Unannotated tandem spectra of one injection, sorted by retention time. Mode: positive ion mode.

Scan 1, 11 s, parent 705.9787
(644.0100, 100)
(705.9837, 27)
(602.0200, 23)
(645.0193, 8)
(643.9183, 5)

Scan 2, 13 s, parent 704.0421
(644.0129, 100)
(645.0139, 16)
(602.0236, 11)
(685.9737, 5)

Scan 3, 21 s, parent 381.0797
(203.0530, 100)
(244.0786, 14)
(159.0282, 14)
(204.0552, 8)
(233.0612, 8)
(161.0304, 6)
(173.0310, 6)
(379.1224, 5)
(217.0704, 5)
(138.0548, 5)
(214.0079, 5)
(198.0830, 4)
(245.0801, 3)
(148.0610, 3)
(245.0497, 3)
(186.0396, 3)
(202.0560, 3)
(216.0779, 3)
(144.0205, 3)
(166.0642, 3)
(137.0521, 3)

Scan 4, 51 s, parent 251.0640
(137.0464, 100)
(136.0762, 19)
(123.0418, 13)
(136.0614, 11)
(138.0532, 9)
(148.0613, 7)
(110.0335, 6)
(150.0551, 5)
(208.0600, 5)
(219.0327, 5)
(234.9537, 5)
(97.9680, 5)

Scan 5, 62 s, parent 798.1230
(160.0763, 100)
(177.1034, 18)
(622.0277, 17)
(161.0795, 14)
(178.1065, 3)

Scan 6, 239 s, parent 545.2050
(267.1214, 100)
(301.0741, 90)
(302.0771, 14)
(268.1248, 14)
(269.1346, 8)
(164.0712, 7)
(129.1024, 7)
(303.0724, 5)
(143.1175, 5)
(86.0967, 5)
(120.0815, 4)
(136.0759, 3)
(157.1345, 3)
(229.1549, 3)
(265.1059, 3)
(171.1118, 3)
(185.1292, 2)
(201.1235, 2)
(173.1293, 2)

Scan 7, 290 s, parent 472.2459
(180.1027, 100)
(303.1706, 19)
(347.1604, 13)
(181.1059, 12)
(168.0674, 7)
(124.0761, 7)
(348.1632, 5)
(156.0786, 4)
(304.1727, 4)
(110.0724, 3)
(345.1447, 2)
(469.3083, 2)
(470.2617, 2)

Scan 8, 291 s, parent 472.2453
(180.1030, 100)
(347.1609, 25)
(303.1713, 16)
(181.1069, 14)
(168.0655, 8)
(348.1650, 5)
(124.0761, 4)
(304.1739, 3)

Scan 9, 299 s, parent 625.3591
(622.0298, 100)
(623.0330, 24)
(540.0067, 11)
(558.0164, 4)
(477.9908, 4)
(468.2492, 3)
(475.9930, 3)
(455.9895, 3)
(393.9721, 3)
(541.0106, 2)

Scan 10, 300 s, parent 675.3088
(383.1286, 100)
(180.1028, 62)
(384.1327, 23)
(470.2673, 21)
(385.1270, 8)
(305.1878, 6)
(181.1058, 6)
(471.2709, 6)
(166.0868, 3)
(126.0922, 2)
(120.0810, 2)
(327.1677, 2)

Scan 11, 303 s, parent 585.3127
(157.0621, 100)
(439.1520, 33)
(457.1629, 28)
(527.2389, 25)
(227.1408, 19)
(319.1207, 19)
(249.0394, 17)
(369.0736, 13)
(509.2318, 11)
(414.1589, 11)
(387.0826, 11)
(158.0640, 8)
(458.1633, 8)
(440.1525, 7)
(440.2431, 7)
(528.2435, 6)
(194.0454, 6)
(203.0501, 6)
(180.1028, 5)
(231.0305, 5)
(583.3643, 5)
(370.1693, 4)
(245.1493, 4)
(185.0400, 4)
(213.0234, 4)
(351.0630, 4)
(377.1907, 4)
(510.2303, 4)

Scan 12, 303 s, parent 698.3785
(157.0617, 100)
(527.2404, 45)
(227.1406, 38)
(439.1521, 35)
(457.1627, 31)
(509.2311, 24)
(377.1913, 21)
(528.2433, 12)
(377.6925, 9)
(369.0723, 9)
(194.0465, 8)
(158.0646, 8)
(342.1510, 8)
(458.1658, 7)
(319.1184, 7)
(440.1544, 7)
(510.2343, 6)
(368.1870, 6)
(245.1504, 5)
(387.0835, 5)
(228.1434, 5)
(414.1574, 4)
(386.1965, 4)
(203.0515, 4)
(440.2445, 4)
(249.0411, 3)
(491.2177, 3)
(238.0907, 3)

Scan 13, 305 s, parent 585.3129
(157.0615, 100)
(457.1610, 33)
(439.1542, 28)
(527.2404, 19)
(319.1195, 16)
(227.1389, 13)
(249.0412, 12)
(509.2303, 12)
(369.0749, 12)
(194.0452, 11)
(158.0644, 7)
(231.0321, 7)
(440.1500, 7)
(528.2449, 6)
(387.0912, 6)
(458.1625, 6)
(377.1958, 5)
(414.1598, 5)
(344.0786, 5)
(440.2441, 4)
(245.1507, 4)
(203.0511, 4)
(301.1077, 4)
(373.2360, 4)
(510.2342, 4)
(180.1030, 4)
(213.0203, 4)
(342.1546, 3)

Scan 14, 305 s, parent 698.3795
(157.0619, 100)
(527.2412, 44)
(439.1518, 37)
(227.1404, 37)
(457.1615, 35)
(509.2305, 25)
(377.1919, 18)
(528.2422, 12)
(369.0723, 10)
(194.0462, 10)
(342.1513, 8)
(440.1541, 8)
(158.0642, 8)
(377.6940, 7)
(458.1660, 7)
(319.1185, 7)
(387.0834, 6)
(510.2322, 5)
(414.1556, 5)
(228.1442, 5)
(245.1508, 5)
(368.1869, 5)
(203.0509, 5)
(421.1415, 4)
(386.1955, 3)
(491.2198, 3)
(440.2448, 3)
(342.6530, 3)

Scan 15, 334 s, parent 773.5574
(329.2491, 100)
(330.2540, 27)
(355.2661, 24)
(255.2113, 15)
(373.2764, 15)
(347.2605, 13)
(193.1239, 10)
(311.2380, 7)
(356.2655, 5)
(161.1335, 5)
(353.2476, 4)
(175.1480, 4)
(331.2569, 4)
(329.1969, 3)
(374.2793, 3)
(256.2135, 3)
(348.2644, 3)
(247.1696, 3)
(389.2710, 3)
(283.2423, 2)
(371.2606, 2)

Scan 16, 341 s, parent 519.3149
(519.3160, 100)
(447.2945, 54)
(448.2970, 13)
(517.3573, 2)
(188.0708, 2)
(449.2950, 2)
(517.3171, 2)
(260.1838, 1)
(389.2515, 1)
(516.3281, 1)

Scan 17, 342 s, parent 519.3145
(519.3152, 100)
(447.2941, 58)
(448.2969, 13)
(517.3493, 2)
(449.2980, 2)
(389.2500, 2)
(517.3099, 1)

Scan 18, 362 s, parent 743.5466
(357.2805, 100)
(333.2437, 61)
(315.2336, 46)
(358.2838, 23)
(334.2466, 16)
(297.2222, 11)
(316.2356, 10)
(351.2545, 10)
(335.2591, 9)
(317.2508, 8)
(161.1331, 6)
(221.1557, 6)
(339.2707, 5)
(273.2234, 4)
(149.1319, 4)
(275.2010, 4)
(359.2889, 3)
(175.1495, 3)
(147.1174, 3)
(298.2260, 3)
(247.1694, 3)
(181.1228, 3)
(255.2119, 2)
(189.1652, 2)
(135.1160, 2)
(167.1106, 2)
(163.1481, 2)

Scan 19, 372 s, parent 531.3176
(180.1028, 100)
(181.1062, 16)
(529.3517, 13)
(529.3173, 9)
(531.3179, 7)
(404.2166, 6)
(429.2067, 4)
(447.2109, 3)
(513.3593, 3)
(507.3062, 3)
(140.0695, 2)
(528.3369, 2)

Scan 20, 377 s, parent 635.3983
(635.3984, 100)
(563.3774, 18)
(564.3762, 4)
(357.2816, 2)
(349.1477, 2)
(367.1534, 1)
(449.2600, 1)
(565.3856, 1)
(548.3759, 1)

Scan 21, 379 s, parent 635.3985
(635.3979, 100)
(563.3755, 19)
(564.3764, 5)
(373.2764, 2)
(357.2751, 2)
(447.2458, 1)
(391.2826, 1)
(465.2416, 1)
(565.3787, 1)
(449.2545, 1)

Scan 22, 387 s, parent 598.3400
(146.0600, 100)
(355.2637, 87)
(208.0614, 84)
(190.0515, 69)
(162.0551, 66)
(356.2682, 27)
(147.0631, 25)
(191.0534, 12)
(180.1015, 11)
(163.0584, 8)
(209.0649, 8)
(595.3378, 7)
(192.0616, 7)
(245.1561, 6)
(215.1786, 6)
(140.0679, 6)
(159.1192, 5)
(515.3058, 5)
(575.2833, 5)
(247.1698, 5)
(371.2155, 5)
(559.2913, 5)
(577.3058, 4)
(337.2553, 4)
(161.1331, 4)

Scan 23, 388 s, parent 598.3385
(146.0598, 100)
(190.0503, 98)
(208.0603, 98)
(162.0557, 93)
(355.2648, 88)
(356.2673, 25)
(147.0634, 16)
(191.0545, 15)
(163.0574, 14)
(180.1038, 14)
(209.0613, 10)
(373.2724, 9)
(199.1490, 9)
(147.1165, 9)
(577.3035, 8)
(357.2720, 7)
(192.0668, 7)
(159.1160, 6)
(241.1936, 5)
(559.2933, 5)
(140.0688, 5)
(355.2095, 5)
(187.1484, 5)
(319.2401, 5)
(337.2527, 5)

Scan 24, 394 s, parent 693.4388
(693.4398, 100)
(621.4222, 7)
(622.4247, 6)
(357.2267, 2)
(691.4676, 1)

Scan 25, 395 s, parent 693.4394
(693.4400, 100)
(621.4205, 9)
(622.4181, 3)
(357.2790, 3)
(358.2840, 2)
(691.4209, 2)
(691.4891, 2)
(690.4601, 2)
(357.2234, 2)

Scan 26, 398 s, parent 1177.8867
(357.2797, 100)
(358.2831, 25)
(375.2900, 19)
(785.5926, 13)
(786.5963, 7)
(376.2935, 5)
(339.2689, 5)
(359.2857, 3)
(767.5825, 2)

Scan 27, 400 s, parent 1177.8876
(357.2795, 100)
(358.2829, 27)
(375.2901, 18)
(785.5914, 12)
(786.5959, 7)
(376.2932, 5)
(339.2690, 4)
(359.2862, 4)
(767.5802, 3)

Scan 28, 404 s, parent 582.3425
(192.0661, 100)
(146.0610, 97)
(355.2648, 69)
(174.0557, 62)
(356.2662, 17)
(175.0584, 8)
(193.0708, 7)
(245.1564, 7)
(247.1687, 5)
(147.0636, 5)
(337.2509, 4)
(159.1187, 4)
(147.1175, 3)
(187.1505, 3)
(227.1814, 3)
(543.2949, 3)
(357.2721, 3)
(273.1860, 3)
(161.1299, 3)
(373.2751, 3)
(171.1211, 2)
(254.2038, 2)
(145.0987, 2)
(319.2409, 2)
(515.2996, 2)
(199.1544, 2)
(109.0991, 2)
(561.3224, 2)

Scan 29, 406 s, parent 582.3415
(192.0661, 100)
(146.0604, 90)
(355.2646, 71)
(174.0556, 70)
(147.0648, 17)
(356.2679, 16)
(193.0713, 8)
(175.0580, 8)
(199.1503, 6)
(245.1544, 6)
(449.2529, 6)
(357.2762, 6)
(337.2556, 5)
(247.1722, 4)
(161.1339, 3)
(213.1680, 3)
(273.1843, 3)
(145.1022, 3)
(431.2482, 3)
(128.0516, 3)
(429.2203, 3)
(227.1791, 3)
(215.1863, 3)
(261.1871, 3)
(109.1005, 2)
(147.1139, 2)
(579.3615, 2)
(192.0280, 2)

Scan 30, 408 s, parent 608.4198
(357.2791, 100)
(449.2570, 45)
(358.2809, 31)
(467.2646, 25)
(431.2425, 15)
(450.2615, 12)
(468.2724, 8)
(140.0684, 7)
(412.2762, 6)
(359.2855, 6)
(275.1965, 6)
(147.1181, 5)
(412.7834, 5)
(432.2529, 5)
(243.2143, 5)
(214.0476, 5)
(413.2610, 4)
(161.1389, 4)
(451.2636, 4)
(421.2719, 4)
(215.1766, 4)
(153.0886, 4)
(121.1002, 4)
(605.3701, 3)
(608.4200, 3)
(195.1443, 3)
(109.1005, 3)
(394.7675, 3)

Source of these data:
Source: Rattus norvegicus
MS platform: impact
Material: cecal content
Method: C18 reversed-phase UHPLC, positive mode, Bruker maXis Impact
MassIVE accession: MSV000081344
